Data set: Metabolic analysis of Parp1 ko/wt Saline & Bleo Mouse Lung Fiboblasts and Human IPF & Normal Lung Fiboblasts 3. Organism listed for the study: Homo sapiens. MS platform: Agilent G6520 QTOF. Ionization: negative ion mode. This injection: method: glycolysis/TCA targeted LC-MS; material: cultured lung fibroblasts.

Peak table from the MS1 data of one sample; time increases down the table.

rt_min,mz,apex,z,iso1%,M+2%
21.15,444.913,8.1e2,-,-,-
21.15,166.977,6.3e2,-,-,-
21.15,257.923,6.0e2,-,-,-
21.17,360.966,6.4e2,-,-,-
21.17,198.953,4.8e2,-,-,-
21.18,171.101,9.1e2,-,-,-
21.18,208.071,5.7e2,-,-,-
21.18,148.965,5.5e2,-,-,-
21.18,299.004,5.3e2,-,-,-
21.18,417.531,5.2e2,-,-,-
21.18,335.904,4.7e2,-,-,-
21.18,728.990,4.6e2,-,-,-
21.20,609.025,8.3e2,-,-,-
21.20,304.920,5.8e2,-,-,-
21.22,128.035,8.8e2,-,-,-
21.22,418.916,6.2e2,-,-,-
21.23,244.949,9.7e2,-,-,-
21.23,786.033,6.3e2,-,-,-
21.23,433.291,6.3e2,-,-,-
21.23,393.544,6.2e2,-,-,-
21.23,259.020,5.8e2,-,-,-
21.23,664.113,4.6e2,-,-,-
21.25,788.081,9.3e2,1,46,-
21.25,790.062,6.2e2,-,-,-
21.25,193.052,5.9e2,-,-,-
21.27,197.040,9.4e2,-,-,-
21.27,384.968,6.3e2,-,-,-
21.27,1034.988,5.7e2,-,-,-
21.27,227.200,5.3e2,-,-,-
21.27,435.537,5.0e2,-,-,-
21.28,978.984,8.2e2,-,-,-
21.28,176.893,6.0e2,-,-,-
21.28,398.859,4.9e2,-,-,-
21.28,274.879,4.8e2,-,-,-
21.30,233.921,8.4e2,-,-,-
21.32,198.999,1.0e3,-,-,-
21.32,383.550,8.7e2,-,-,-
21.32,229.010,8.5e2,-,-,-
21.32,304.010,7.9e2,-,-,-
21.33,294.990,1.1e3,-,-,-
21.33,304.007,6.9e2,-,-,-
21.33,360.971,5.4e2,-,-,-
21.33,301.009,5.4e2,-,-,-
21.33,352.855,4.8e2,-,-,-
21.33,152.931,4.6e2,-,-,-
21.35,288.906,1.2e3,-,-,-
21.35,261.059,9.6e2,-,-,-
21.35,259.920,9.1e2,-,-,-
21.35,186.974,6.4e2,-,-,-
21.35,338.894,6.2e2,-,-,-
21.35,350.856,5.8e2,-,-,-
21.35,476.838,4.6e2,-,-,-
21.37,366.930,8.0e2,-,-,-
21.37,332.909,6.1e2,-,-,-
21.38,318.511,1.0e3,-,-,-
21.38,395.865,5.0e2,-,-,-
21.38,214.913,4.9e2,-,-,-
21.40,166.974,9.6e2,-,-,-
21.41,199.000,9.0e2,-,-,-
21.41,171.138,7.9e2,-,-,-
21.41,427.019,6.7e2,-,-,-
21.41,331.918,6.1e2,-,-,-
21.41,244.954,5.7e2,-,-,-
21.41,1177.232,5.0e2,-,-,-
21.41,989.015,4.8e2,-,-,-
21.45,249.034,8.6e2,-,-,-
21.45,116.965,7.7e2,-,-,-
21.45,230.916,5.6e2,-,-,-
21.45,768.088,5.1e2,-,-,-
21.46,116.968,8.9e2,-,-,-
21.46,209.934,8.9e2,-,-,-
21.46,332.915,8.9e2,-,-,-
21.46,313.910,7.1e2,-,-,-
21.46,276.936,6.2e2,-,-,-
21.46,256.970,5.1e2,-,-,-
21.48,335.900,7.4e2,-,-,-
21.48,121.031,6.9e2,-,-,-
21.48,78.959,6.0e2,-,-,-
21.48,489.277,5.9e2,-,-,-
21.50,397.866,5.7e2,-,-,-
21.50,193.053,5.7e2,-,-,-
21.51,311.910,8.0e2,-,-,-
21.51,380.902,6.6e2,-,-,-
21.53,378.990,7.7e2,-,-,-
21.53,287.910,6.5e2,-,-,-
21.53,299.006,5.2e2,-,-,-
21.55,982.304,9.4e2,-,-,-
21.55,362.047,8.1e2,-,-,-
21.55,276.930,6.4e2,-,-,-
21.55,284.269,6.3e2,-,-,-
21.55,456.828,4.7e2,-,-,-
21.56,143.107,7.4e2,-,-,-
21.56,310.902,7.4e2,-,-,-
21.60,257.923,1.1e3,-,-,-
21.60,487.284,1.1e3,-,-,-
21.60,128.036,1.1e3,-,-,-
21.60,233.925,1.0e3,-,-,-
21.60,156.943,9.8e2,-,-,-
21.60,212.928,5.0e2,-,-,-
21.61,364.888,6.8e2,-,-,-
21.63,176.982,6.6e2,-,-,-
21.63,313.905,6.5e2,-,-,-
21.63,276.934,5.9e2,-,-,-
21.63,117.017,5.7e2,-,-,-
21.65,324.942,6.9e2,-,-,-
21.65,709.941,5.9e2,-,-,-
21.66,257.922,1.0e3,-,-,-
21.66,155.946,8.9e2,-,-,-
21.66,275.019,7.5e2,-,-,-
21.66,476.835,6.7e2,-,-,-
21.68,1177.242,4.8e2,-,-,-
21.70,337.896,8.9e2,-,-,-
21.70,882.023,8.0e2,-,-,-
21.71,755.983,1.1e3,-,-,-
21.71,397.868,6.5e2,-,-,-
21.71,208.069,6.3e2,-,-,-
21.71,384.962,5.7e2,-,-,-
21.71,235.181,5.6e2,-,-,-
21.71,299.002,4.6e2,-,-,-
21.73,332.918,7.2e2,-,-,-
21.73,487.290,5.9e2,-,-,-
21.73,418.912,4.6e2,-,-,-
21.75,558.061,7.5e2,-,-,-
21.75,115.075,6.8e2,-,-,-
21.75,395.863,5.4e2,-,-,-
21.75,398.862,5.4e2,-,-,-
21.76,156.940,8.8e2,-,-,-
21.76,661.943,8.5e2,-,-,-
21.76,304.917,6.1e2,-,-,-
21.76,214.915,5.2e2,-,-,-
21.76,585.926,4.6e2,-,-,-
21.78,244.951,8.6e2,-,-,-
21.78,623.948,8.2e2,1,37,-
21.78,171.138,7.0e2,-,-,-
21.80,563.932,1.1e3,-,-,-
21.80,609.955,8.2e2,-,-,-
21.80,311.906,7.9e2,-,-,-
21.80,524.956,7.2e2,-,-,-
21.80,350.458,4.7e2,-,-,-
21.81,158.925,1.1e3,-,-,-
21.81,392.907,7.9e2,-,-,-
21.81,285.099,7.6e2,-,-,-
21.81,78.959,6.9e2,-,-,-
21.81,195.904,6.7e2,-,-,-
21.81,603.954,6.2e2,-,-,-
21.81,503.993,5.9e2,-,-,-
21.81,909.055,5.0e2,-,-,-
21.83,517.469,9.4e2,2,73,-
21.83,294.991,8.0e2,-,-,-
21.83,1012.987,7.6e2,-,-,-
21.83,814.086,7.3e2,-,-,-
21.83,259.018,7.2e2,-,-,-
21.83,201.022,6.1e2,-,-,-
21.83,444.914,5.8e2,-,-,-
21.85,549.942,1.1e3,-,-,-
21.85,623.940,1.0e3,1,29,60
21.85,517.475,9.7e2,2,70,-
21.85,408.013,8.8e2,-,-,-
21.85,588.972,8.8e2,-,-,-
21.85,643.937,7.8e2,-,-,-
21.85,338.895,6.9e2,-,-,-
21.85,397.860,6.7e2,-,-,-
21.85,1012.978,6.0e2,-,-,-
21.86,346.054,1.1e3,-,-,-
21.86,466.509,7.9e2,-,-,-
21.86,643.925,7.2e2,-,-,-
21.86,311.467,7.1e2,-,-,-
21.86,508.991,6.4e2,-,-,-
21.86,566.945,5.8e2,-,-,-
21.86,589.971,5.5e2,-,-,-
21.86,252.920,5.4e2,-,-,-
21.86,548.944,5.2e2,-,-,-
21.88,543.941,1.0e3,-,-,-
21.88,1034.972,8.3e2,-,-,-
21.90,742.063,6.7e2,-,-,-
21.91,549.947,9.4e2,-,-,-
21.91,196.903,6.0e2,-,-,-
21.91,370.866,5.3e2,-,-,-
21.93,208.072,4.9e2,-,-,-
21.95,340.940,1.1e3,-,-,-
21.95,728.997,8.5e2,-,-,-
21.95,989.013,6.1e2,-,-,-
21.95,134.894,5.8e2,-,-,-
21.95,1090.034,5.2e2,-,-,-
21.96,1176.235,1.1e3,-,-,-
21.96,856.977,8.1e2,-,-,-
21.96,305.023,7.5e2,-,-,-
21.96,223.023,6.0e2,-,-,-
21.98,244.947,5.2e2,-,-,-
21.99,256.236,9.7e2,-,-,-
21.99,324.946,8.7e2,-,-,-
22.01,299.006,6.5e2,-,-,-
22.01,117.017,5.3e2,-,-,-
22.03,978.977,1.0e3,-,-,-
22.03,294.994,6.1e2,-,-,-
22.03,709.937,4.8e2,-,-,-
22.04,856.990,6.8e2,-,-,-
22.04,534.805,6.3e2,-,-,-
22.04,518.847,5.0e2,-,-,-
22.04,129.090,4.9e2,-,-,-
